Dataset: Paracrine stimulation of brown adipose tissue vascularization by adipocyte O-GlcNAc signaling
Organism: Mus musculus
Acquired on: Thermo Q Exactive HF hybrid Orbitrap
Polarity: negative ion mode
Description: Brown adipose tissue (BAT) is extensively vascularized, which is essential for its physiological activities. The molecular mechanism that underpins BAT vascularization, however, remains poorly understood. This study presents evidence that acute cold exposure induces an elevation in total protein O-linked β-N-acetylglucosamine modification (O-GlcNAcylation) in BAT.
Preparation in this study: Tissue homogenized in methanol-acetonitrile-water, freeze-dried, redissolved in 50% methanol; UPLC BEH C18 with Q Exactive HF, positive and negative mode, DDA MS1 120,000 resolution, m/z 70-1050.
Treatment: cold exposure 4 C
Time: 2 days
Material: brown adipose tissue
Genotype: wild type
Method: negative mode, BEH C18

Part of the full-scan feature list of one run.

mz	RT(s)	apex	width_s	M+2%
179.0561	328	1.8e4	21	-
146.9615	329	5.0e4	125	-
181.9175	329	1.4e4	195	-
141.0922	330	1.1e5	3	-
161.0456	330	9.5e4	4	-
213.0768	330	6.8e4	3	-
298.0543	330	1.9e4	3	-
213.0557	330	3.1e4	5	-
101.0244	331	8.5e4	19	-
75.0087	332	9.3e4	5	-
183.1026	332	2.4e4	4	-
129.9758	333	1.6e5	4	-
158.9786	333	1.5e5	22	-
145.0507	333	2.0e4	9	-
161.0457	334	9.3e4	4	-
184.0979	334	5.3e4	3	-
467.1813	334	3.4e4	3	-
440.1626	334	2.9e4	3	-
191.9463	335	6.0e4	209	-
173.1183	335	4.5e4	4	-
353.0335	335	1.4e4	3	-
148.9703	335	1.3e4	185	-
112.9857	335	3.3e5	14	-
129.9758	335	1.8e5	4	-
100.9336	335	7.3e4	47	-
164.9274	336	4.3e4	234	-
161.0456	337	1.0e5	6	-
221.0818	338	2.5e5	3	-
75.0087	338	9.2e4	5	-
259.9334	338	2.0e4	194	-
126.9051	340	5.2e4	6	-
256.1552	340	1.7e4	3	-
101.0244	341	8.3e4	7	-
200.1292	341	3.7e4	3	-
172.0802	341	2.7e4	5	-
343.1398	342	3.3e4	3	-
207.0510	343	4.2e4	315	-
218.1219	344	7.3e4	3	-
179.0561	344	1.4e4	3	-
126.9051	345	4.9e4	4	-
75.0087	345	1.0e5	37	-
100.9336	346	7.9e4	6	-
129.9758	347	1.8e5	10	-
239.1287	347	2.7e4	4	-
145.0507	347	2.2e4	17	-
112.9857	347	3.5e5	11	-
197.1183	347	2.7e4	4	-
328.1223	347	1.3e4	3	-
122.0248	348	1.5e5	270	-
101.0244	348	8.0e4	5	-
100.9336	349	7.5e4	5	-
150.0020	349	2.1e4	6	-
166.9244	349	1.3e4	238	-
241.0730	349	2.0e5	3	-
357.1377	350	2.1e4	3	-
161.0456	351	9.7e4	6	-
294.1345	352	6.7e4	3	-
100.9336	353	8.5e4	6	-
101.0244	354	8.1e4	6	-
229.1443	355	1.9e5	4	-
377.2152	355	2.6e4	3	-
313.1114	356	1.1e5	3	4
335.0934	356	1.6e4	3	-
357.1376	356	2.1e4	3	-
206.0644	357	1.8e4	3	-
158.9786	357	1.4e5	10	-
274.1558	357	2.0e4	3	-
239.0924	358	1.3e4	4	-
101.0244	359	8.4e4	3	-
318.2033	359	2.0e4	3	-
335.1935	359	1.9e4	3	-
231.1600	361	2.3e4	3	-
126.9051	361	5.8e4	21	-
197.1183	361	2.0e4	4	-
101.0244	362	7.7e4	2	-
257.1756	362	2.7e4	5	-
283.1548	362	1.4e4	3	-
201.1496	363	1.4e4	4	-
296.1865	363	2.1e4	3	-
165.0194	364	2.1e5	68	-
301.1590	364	1.1e5	3	-
338.1608	364	2.4e4	4	-
161.0456	366	9.7e4	9	-
100.9336	366	8.3e4	3	-
269.1028	366	2.2e4	3	-
223.0282	367	6.2e4	3	-
241.0388	367	2.3e4	3	-
103.0401	368	5.7e4	3	-
165.0194	369	2.2e5	3	-
199.0976	369	4.3e4	4	-
185.1183	369	1.0e5	4	-
187.1340	369	6.3e4	3	-
173.1183	369	5.1e4	4	-
240.1604	370	2.7e4	4	-
152.0354	371	3.4e4	4	-
380.1574	371	1.7e4	3	-
283.1548	372	1.7e4	3	-
183.1027	374	2.2e4	4	-
158.9786	374	1.4e5	7	-
126.9051	374	5.1e4	12	-
284.1864	374	1.6e4	3	-
174.9561	375	3.5e5	23	-
222.1134	375	2.5e4	3	-
200.1292	375	1.5e5	3	-
100.9336	376	8.5e4	11	-
270.1708	376	1.6e4	3	-
242.9433	376	7.9e4	244	-
103.0401	377	5.9e4	196	-
101.0244	378	8.2e4	15	-
129.9758	378	2.1e5	38	-
75.0087	378	9.7e4	6	-
289.0691	378	2.0e4	3	-
273.0436	378	1.5e4	3	-
165.0194	379	2.3e5	10	-
199.1339	379	3.6e4	6	-
232.9145	379	1.9e4	216	-
100.9336	380	8.4e4	2	-
101.0244	380	8.0e4	2	-
161.0456	381	1.0e5	13	-
231.1599	381	2.3e4	3	-
423.2313	382	6.1e4	3	-
229.1443	383	5.7e4	3	-
193.0869	383	2.2e4	4	-
416.8952	383	1.4e4	125	-
173.1183	384	6.1e4	2	-
201.1496	384	2.0e4	4	-
236.0960	384	2.8e4	3	-
313.1193	384	1.4e4	2	-
223.0282	385	2.1e5	3	8
241.0388	385	6.1e4	3	-
317.1539	385	3.9e4	3	-
224.0278	385	2.6e4	3	-
363.1596	385	1.9e4	3	-
371.1532	386	1.6e4	5	-
423.2313	387	7.1e4	3	-
178.1238	387	4.2e4	3	-
391.2310	388	2.1e4	3	-
211.0975	388	1.5e4	3	-
297.1706	388	1.4e4	3	-
378.9184	389	2.3e4	155	-
129.9758	390	2.2e5	7	-
165.0921	390	2.1e4	3	-
281.1158	390	2.0e4	3	-
291.1446	390	1.5e4	3	-
83.0138	390	1.5e4	3	-
372.2140	390	1.3e4	2	-
238.1447	390	2.0e4	3	-
236.0783	391	2.1e4	4	-
276.1602	391	1.6e4	3	-
188.1115	391	1.6e4	3	-
327.1271	392	3.5e5	4	4
349.1090	392	4.7e4	4	-
314.1971	392	2.6e4	3	-
417.0964	392	1.5e4	3	-
161.0456	393	1.0e5	20	-
322.1902	393	1.8e4	3	-
310.1634	394	3.5e4	3	-
332.2190	394	2.6e4	3	-
349.2092	394	2.1e4	3	-
453.2417	394	1.5e4	3	-
194.1186	394	1.7e4	3	-
257.1756	395	2.1e4	3	-
315.1811	395	1.9e4	3	-
253.1443	396	2.8e4	3	-
232.0435	397	1.9e5	2	-
185.1183	397	1.5e5	3	-
315.1747	397	1.3e5	3	-
227.1288	398	1.6e5	4	-
130.0874	400	1.2e5	18	-
75.0087	400	1.0e5	20	-
243.1599	400	8.1e4	3	-
255.1599	400	3.6e4	4	-
274.1116	400	2.3e4	3	-
129.9758	400	2.3e5	9	-
327.2176	401	2.2e4	3	-
151.0262	401	2.3e4	6	-
226.1447	402	2.1e4	3	-
100.9336	402	9.5e4	27	-
323.1863	402	1.9e4	3	-
174.9561	404	3.2e5	14	-
84.9907	404	1.7e4	133	-
282.9358	405	1.8e4	167	-
166.0510	405	1.3e4	6	-
257.1756	406	3.3e4	3	-
254.1760	406	2.6e4	4	-
223.1338	408	2.4e4	4	-
145.0507	409	2.4e4	55	-
129.9758	409	2.4e5	9	-
275.1497	410	1.5e4	3	-
75.0087	410	1.0e5	165	-
255.1600	410	3.8e4	4	-
218.9498	411	3.6e4	141	-
324.2179	411	2.7e4	5	-
350.9233	411	1.8e4	159	-
369.2394	412	1.0e5	3	-
386.2295	412	8.7e4	3	-
359.2107	412	4.1e4	3	36
323.2339	412	2.9e4	3	-
99.0088	412	1.6e4	270	-
148.9498	413	1.7e4	221	-
119.9470	414	1.6e5	114	-
239.1651	414	1.6e4	3	-
325.2020	416	4.9e4	4	-
299.1320	416	2.1e4	3	-
174.9561	416	2.9e5	3	-
421.1867	416	2.3e5	4	2
101.0244	416	8.0e4	212	-
411.1579	416	2.8e4	4	34
438.1768	416	1.7e4	4	-
165.0194	417	2.9e5	54	-
297.1705	417	1.7e4	3	-
244.1010	418	3.0e5	3	-
329.0788	418	3.0e4	3	-
514.2836	418	2.0e4	4	-
343.1584	418	1.5e4	2	-
312.0885	418	1.4e4	2	-
204.9731	418	1.4e4	86	-
255.1212	418	1.9e5	3	-
130.0874	418	1.2e5	16	-
115.9207	418	7.9e4	117	-
272.1112	418	5.7e4	3	-
323.1087	418	3.3e4	3	-
245.0923	418	2.0e4	3	-
317.0916	418	1.6e4	2	-
391.0961	418	1.5e4	3	-
267.1599	418	1.4e4	3	-
393.2282	419	8.5e4	3	-
174.9561	419	2.8e5	3	-
165.0921	419	4.0e4	3	-
239.0672	420	2.6e4	3	-
329.2332	421	5.9e4	4	-
231.1600	421	1.8e4	4	-
363.1247	421	4.9e4	3	-
431.1120	421	2.0e4	3	-
179.0714	421	1.3e4	3	-
374.2547	422	2.6e4	4	-
215.1651	422	2.0e4	4	-
211.1339	423	2.0e5	3	-
206.0570	423	3.0e4	3	-
288.1636	424	2.2e4	3	-
281.1426	424	2.2e4	3	-
346.2346	424	2.1e4	3	-
363.2248	424	1.5e4	3	-
190.9550	424	1.4e4	83	-
216.9370	424	1.4e4	178	-
250.1446	424	1.4e4	3	-
276.1272	424	3.1e4	3	-
265.1442	424	1.7e4	3	-
389.2293	425	4.2e4	4	-
362.2103	425	3.6e4	3	30
301.2129	425	1.5e4	2	-
174.9561	426	2.8e5	4	-
161.0457	426	1.0e5	61	-
267.1599	427	7.9e4	3	-
329.2332	427	6.9e4	6	-
329.1904	427	4.8e4	3	-
226.1447	427	2.2e4	3	-
255.1600	427	1.6e4	4	-
354.2285	427	1.8e4	3	-
256.1916	428	5.4e4	3	-
174.9561	428	2.9e5	6	-
129.9758	428	2.6e5	19	-
187.1340	429	2.4e5	3	-
208.1455	429	6.8e4	3	-
310.9308	429	3.7e4	202	-
327.2176	430	2.8e4	4	-
379.2034	430	2.3e4	3	-
316.2077	430	4.6e4	3	-
372.2392	430	3.7e4	4	-
352.1845	430	1.4e4	2	-
269.1756	430	1.4e4	4	-
281.1756	430	1.3e4	5	-
389.2293	431	4.1e4	4	-
199.1340	431	3.5e4	4	-
362.2103	431	3.2e4	4	-
408.2027	431	2.6e4	3	-
381.1837	431	2.5e4	3	-
311.1763	431	2.2e4	3	-
278.1429	431	1.7e4	3	-
130.0874	431	1.1e5	7	-
121.9441	431	5.4e4	127	-
257.1756	432	8.7e4	3	-
276.1814	432	1.4e4	3	-
353.2332	432	3.7e4	3	-
115.9207	433	8.0e4	10	-
185.1183	433	4.1e4	4	-
325.2019	434	3.8e4	5	-
383.2550	434	2.7e4	6	-
400.2452	434	2.6e4	6	-
373.2263	434	1.4e4	3	-
119.9470	434	1.8e5	18	-
324.2179	435	3.2e4	4	-
211.1339	435	2.7e4	4	-
378.2051	435	2.6e4	4	-
388.2340	435	2.3e4	8	-
224.1290	435	2.0e4	4	-
354.2285	435	1.7e4	6	-
174.9561	435	2.6e5	49	-
213.0557	435	6.7e4	4	-
405.2241	435	5.7e4	4	-
286.9370	435	3.0e4	133	-
268.1915	436	8.3e4	4	-
257.1756	436	7.4e4	3	-
239.1651	436	2.7e4	10	-
354.9246	437	2.2e4	109	-
311.1862	438	7.2e4	3	-
119.9470	438	1.7e5	6	-
246.1531	438	8.6e4	3	-
343.1583	438	4.0e4	3	-
314.1406	438	1.7e4	3	-
351.2176	438	1.4e4	5	-
226.1447	439	1.3e4	3	-
323.2227	439	6.6e4	3	-
209.1182	439	1.4e4	4	-
311.1321	440	1.4e4	5	-
221.1546	441	3.5e5	3	-
361.1632	441	2.8e5	3	-
378.1533	441	2.2e5	3	-
356.1714	441	1.2e5	3	-
329.1524	441	1.1e5	3	32
429.1505	441	8.1e4	3	-
220.1467	441	6.8e4	3	-
73.2952	441	5.9e4	3	-
351.1343	441	5.1e4	3	-
299.1861	441	3.5e4	3	-
587.3592	441	3.4e4	2	-
329.2332	441	2.5e4	3	-
73.2959	441	1.7e4	3	-
353.1315	441	1.6e4	3	-
419.1218	441	1.5e4	4	-
487.1089	441	1.5e4	3	-
446.1404	441	1.4e4	3	-
497.1375	441	3.0e4	3	-
431.1708	441	2.5e4	3	-
223.0282	442	2.0e4	4	-
313.1477	443	9.6e4	3	-
297.1706	443	1.8e4	4	-
119.9470	443	1.6e5	7	-
297.0469	444	2.0e4	3	-
239.1651	444	9.8e4	3	-
92.9280	444	4.2e4	102	-
254.1759	444	1.7e4	5	-
195.9533	444	1.4e4	96	-
129.9758	445	2.6e5	8	-
193.0870	445	1.5e5	5	-
295.1912	445	2.2e4	3	-
241.1444	445	1.7e4	9	-
258.9421	445	1.6e4	102	-
354.2285	445	1.6e4	4	-
239.1288	445	2.2e5	3	-
195.1390	445	5.8e4	3	-
272.1864	446	3.1e4	4	-
304.2128	446	1.6e4	4	-
426.1451	447	5.9e4	3	-
476.2650	447	3.0e4	5	-
325.1478	447	3.0e4	4	-
356.2442	447	2.7e4	4	-
416.1164	447	2.5e4	3	-
443.1352	447	1.9e4	3	-
177.0921	447	1.8e4	3	-
355.1583	448	9.9e4	3	-
329.2332	448	1.8e4	6	-
377.1404	448	1.5e4	3	-
129.9758	448	2.5e5	10	-
533.3110	449	2.3e4	3	-
119.9470	451	1.6e5	2	-
263.1649	451	2.0e4	4	-
251.1650	451	1.4e4	10	-
309.1706	451	2.9e4	3	-
227.1652	451	2.2e4	8	-
174.0020	451	1.7e4	23	-
223.1338	452	9.8e4	3	-
326.9297	452	1.5e4	99	-
420.2503	453	1.1e5	3	-
374.2448	453	5.7e4	3	-
437.2403	453	4.4e4	3	-
278.1429	453	4.5e4	3	-
325.2020	453	3.5e4	4	-
387.2136	454	1.3e5	3	-
360.1946	454	8.5e4	4	33
370.2235	454	8.0e4	3	-
324.2179	454	6.6e4	3	-
414.2608	455	5.7e4	3	-
353.2333	455	4.2e4	5	-
397.2707	455	3.8e4	3	-
285.2068	455	3.2e4	5	-
387.2419	455	1.9e4	3	-
235.1212	455	1.7e5	3	-
355.1874	455	1.5e5	3	-
297.0470	455	5.2e4	4	-
215.1651	456	1.8e5	3	-
221.1546	456	1.6e5	3	-
226.9659	456	5.3e4	266	-
292.1916	456	2.9e4	3	-
343.2125	456	2.3e4	4	-
239.1651	456	1.8e4	5	-
228.1603	456	1.7e4	4	-
84.5508	456	1.3e4	3	-
241.1808	457	1.2e5	3	-
270.2072	457	1.2e5	3	-
